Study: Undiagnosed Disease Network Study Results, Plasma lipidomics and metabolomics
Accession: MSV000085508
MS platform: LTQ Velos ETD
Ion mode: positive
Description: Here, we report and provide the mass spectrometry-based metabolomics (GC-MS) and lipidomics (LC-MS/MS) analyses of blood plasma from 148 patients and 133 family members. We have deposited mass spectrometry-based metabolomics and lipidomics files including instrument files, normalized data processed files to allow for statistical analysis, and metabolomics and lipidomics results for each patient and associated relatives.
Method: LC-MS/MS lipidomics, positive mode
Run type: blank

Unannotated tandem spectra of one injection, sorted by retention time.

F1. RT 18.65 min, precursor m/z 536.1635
147.0656 12
149.0447 59
167.0553 9
221.0841 15
223.0634 12
225.0428 5
239.0948 5
281.0508 100
299.0614 87
326.9655 13
341.0174 15
344.9761 23
355.0694 3
359.0279 13
415.0363 50

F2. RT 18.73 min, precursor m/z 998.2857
147.0651 4
149.0446 27
167.0555 6
221.0838 7
223.0633 13
225.0428 15
266.9987 19
281.0507 29
282.0512 14
285.0093 53
286.0095 14
299.0614 30
300.0618 11
341.0173 39
342.0176 22
355.0698 100
356.0699 52
359.0283 38
360.0284 19
415.0381 5
429.0863 8
430.0875 7

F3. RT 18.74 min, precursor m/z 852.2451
100.8604 4
149.0447 12
189.0689 5
223.0632 20
225.0429 16
266.9975 13
281.0507 30
285.0091 37
299.0610 31
341.0168 38
355.0694 100
359.0286 35
421.9516 4
429.0884 11
465.3830 5
514.8285 5
543.7826 4
597.4260 5

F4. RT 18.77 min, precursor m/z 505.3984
147.0656 16
149.0447 100
150.0441 11
151.0412 22
167.0550 15
221.0837 16
223.0801 9
281.0506 48
282.0510 18
283.0477 50
299.0611 37
300.0618 17
301.0586 43
326.9642 7
328.9622 22
343.0152 13
344.9753 11
345.9771 9
346.9732 31
359.0262 5
361.0240 15
417.0342 40

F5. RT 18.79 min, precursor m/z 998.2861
147.0656 3
149.0447 16
207.0314 3
221.0842 6
223.0635 11
225.0428 14
266.9986 15
281.0508 32
285.0093 40
299.0614 27
341.0172 44
344.9762 4
355.0695 100
359.0281 41
371.1011 5
415.0358 7
429.0880 11

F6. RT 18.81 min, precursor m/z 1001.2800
149.0448 33
223.0641 17
225.0429 17
266.9994 19
281.0506 45
282.0513 20
283.0476 20
285.0095 64
286.0096 26
287.0062 21
299.0612 42
300.0620 21
341.0167 46
342.0164 28
343.0148 32
355.0697 100
356.0697 88
357.0675 71
358.0676 30
359.0280 51
360.0284 33
361.0256 23

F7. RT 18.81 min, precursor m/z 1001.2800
280.9820 17
282.0367 13
283.0211 10
341.0119 12
342.0096 12
355.0751 25
356.0732 22
357.0624 18
371.0302 14
372.0806 12
429.0775 33
430.0865 36
431.0814 34
432.0922 20
445.1003 10
447.1661 10
503.1255 19
504.1137 30
505.1265 31
506.1104 21
965.2075 32
966.2104 100

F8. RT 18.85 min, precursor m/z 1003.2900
281.1086 12
282.0548 12
283.0220 13
343.0170 11
355.0805 15
356.0746 18
357.0782 24
358.0939 17
372.0940 10
373.1145 14
429.1635 17
430.1153 23
431.1014 37
432.0927 35
433.1006 15
504.1812 19
505.1368 27
506.1224 31
507.1291 18
508.1094 12
967.2083 31
968.2397 100

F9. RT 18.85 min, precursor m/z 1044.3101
301.0511 9
501.3954 4
534.0829 6
597.2207 3
699.1610 3
710.3998 3
913.1627 5
937.1622 7
950.7963 4
981.6100 5
986.5670 8
992.6375 29
993.2801 100
1008.4664 4
1020.7747 17
1027.3099 5
1028.0610 4
1035.2560 9

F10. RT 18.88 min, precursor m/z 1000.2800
149.0446 29
223.0636 13
225.0430 20
267.0005 17
281.0506 39
282.0511 12
283.0473 8
285.0093 46
286.0090 14
287.0061 12
299.0612 38
341.0177 45
342.0161 13
343.0157 17
355.0695 100
356.0702 50
357.0677 45
359.0285 35
360.0296 15
361.0288 16
429.0885 11
431.0896 9

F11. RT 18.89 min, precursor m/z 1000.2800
266.9882 7
281.0850 29
282.1522 8
341.0691 13
343.1266 8
355.1140 34
356.1426 19
357.1463 16
371.1504 15
373.1105 11
429.0954 54
430.1865 25
431.1243 33
445.2545 13
446.2576 8
447.1885 9
503.2446 34
504.2053 23
505.1456 39
963.9974 10
964.6835 27
965.3676 100

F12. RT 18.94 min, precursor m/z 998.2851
147.0654 3
149.0448 18
167.0555 3
207.0321 4
221.0840 7
223.0634 12
225.0428 15
266.9986 16
281.0508 30
285.0094 44
299.0617 26
341.0174 46
344.9773 3
355.0698 100
359.0282 47
371.1027 5
415.0372 8
429.0876 12

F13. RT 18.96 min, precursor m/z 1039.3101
460.2784 23
493.2538 27
617.6973 57
733.3293 23
768.8015 20
877.4841 19
881.4460 20
933.2403 27
938.3409 35
949.5083 38
953.9728 59
955.0014 29
980.1765 20
981.5201 36
985.9367 21
994.4236 32
1003.5295 54
1009.3373 30
1018.2618 21
1020.5543 46
1021.6775 51
1030.7611 100

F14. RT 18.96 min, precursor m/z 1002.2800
149.0446 35
202.2461 19
225.0464 19
268.9948 20
281.0485 35
282.0519 21
283.0482 21
284.0502 19
285.0114 54
286.0092 21
287.0070 40
301.0565 30
341.0202 20
342.0159 36
343.0142 72
355.0701 92
356.0696 69
357.0668 100
358.0647 41
359.0324 40
360.0319 36
361.0253 45

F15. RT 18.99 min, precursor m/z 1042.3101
444.4659 25
558.4901 29
583.5958 28
662.2260 37
699.0690 31
716.9322 29
844.7033 26
892.2470 22
941.5696 38
956.5309 45
957.3922 24
965.8644 23
975.4813 22
979.6545 23
981.3258 22
982.7695 45
984.0719 98
989.7668 22
998.4278 43
999.4060 31
1023.7502 37
1024.6583 100

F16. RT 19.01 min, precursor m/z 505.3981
118.9613 60
133.0857 100
149.0450 98
149.1344 67
163.9807 69
182.1258 71
331.9554 85
371.1610 69

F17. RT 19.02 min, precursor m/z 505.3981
281.1303 20
282.9633 11
285.1412 9
345.2026 9
403.1840 6
405.3079 6
417.1426 19
419.3458 7
420.1024 10
420.9486 7
431.1908 7
443.2594 13
445.2020 27
446.1569 9
447.2640 26
460.3586 6
469.4526 17
470.2659 9
486.7103 13
487.3472 80
488.4026 21
497.0185 100

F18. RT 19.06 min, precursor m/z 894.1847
147.0658 12
149.0447 67
167.0553 10
221.0844 32
225.0428 11
239.0948 13
281.0510 18
285.0092 6
299.0617 17
341.0160 6
344.9744 6
359.0291 5
400.9848 13
415.0353 4
418.9963 4
460.9508 30
475.0025 9
534.9691 40
594.9359 64
608.9865 11
668.9551 100
683.0020 4

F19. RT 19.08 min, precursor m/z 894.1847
683.1449 3
757.0754 11
771.0996 3
845.1465 35
859.1557 100
861.0447 15
876.2192 5
877.1718 37

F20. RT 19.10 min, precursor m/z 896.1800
147.0655 16
149.0447 91
150.0439 9
167.0552 12
221.0841 40
225.0428 15
281.0499 13
299.0605 8
402.9837 10
460.9518 8
462.9491 17
534.9697 18
535.9713 9
536.9680 33
594.9388 16
595.9352 19
596.9351 62
610.9897 9
654.9213 9
668.9559 15
669.9526 22
670.9532 100

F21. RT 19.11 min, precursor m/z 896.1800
759.0735 10
846.2665 4
847.1562 35
861.1038 100
861.8005 4
863.0992 14
878.5280 7
879.2000 34

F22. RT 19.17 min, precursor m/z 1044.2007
905.3301 5
906.1426 18
994.0568 100
1009.9335 44
1010.7318 5
1027.9846 6

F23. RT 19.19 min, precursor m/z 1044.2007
905.1247 19
959.2579 6
984.5356 3
993.1039 100
993.8486 4
1008.0886 8
1009.1478 39
1026.8818 8

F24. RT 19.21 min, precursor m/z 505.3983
137.0742 5
283.1360 8
329.2967 6
335.2414 6
371.0285 5
375.2446 6
386.8576 8
391.1597 7
417.2612 9
420.0590 12
421.1912 11
443.3699 6
445.0587 23
446.0188 13
447.2112 19
461.2042 11
463.2816 6
469.2430 12
487.2704 54
488.2320 19
491.9491 26
496.8801 100

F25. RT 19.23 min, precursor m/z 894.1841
757.0932 5
771.1499 38
787.0551 53
845.1538 22
858.5626 8
859.2182 31
861.1655 9
875.6306 5
877.0549 100
877.8805 7

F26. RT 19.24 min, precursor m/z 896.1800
759.2439 3
772.3743 7
773.1854 29
787.2494 3
788.5620 13
789.1971 36
847.0798 19
861.1114 30
863.2034 5
877.5821 10
879.0636 100
879.8523 5

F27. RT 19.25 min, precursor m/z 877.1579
535.2769 8
577.5652 11
603.5911 22
623.0991 9
668.9378 13
757.0862 26
761.3896 6
763.5307 7
771.0339 100
786.5763 14
787.2009 55
788.9302 17
790.2421 8
792.3184 23
817.5527 16
819.3536 14
832.2029 6
832.9750 6
845.2217 36
859.0671 58
859.8262 92
860.8103 28

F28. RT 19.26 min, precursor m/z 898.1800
761.0696 6
773.0888 13
774.0995 15
775.0601 52
789.1242 10
790.0516 13
791.0779 63
849.0090 21
863.1498 31
865.1154 12
879.1506 7
880.4948 47
881.1681 100

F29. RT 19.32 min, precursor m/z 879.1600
405.1018 8
567.2043 10
728.4827 9
747.4945 8
759.1166 15
765.5858 8
772.3149 15
773.1646 39
778.2979 9
789.0847 32
791.1583 12
793.7244 11
794.3487 15
819.3923 18
820.8252 10
830.4323 10
843.3524 11
847.2343 13
855.0154 8
861.3688 100
862.3678 8
862.9772 17

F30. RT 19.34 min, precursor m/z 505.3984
209.0020 7
347.2619 8
375.3927 8
391.3316 7
399.1028 7
417.3205 10
420.3718 8
421.2085 9
429.3120 7
443.1854 14
445.3124 28
446.0770 9
447.3946 23
461.3459 13
462.6938 9
470.2635 7
477.2744 8
487.3506 89
488.3114 21
491.9891 20
496.8230 100
497.5114 25
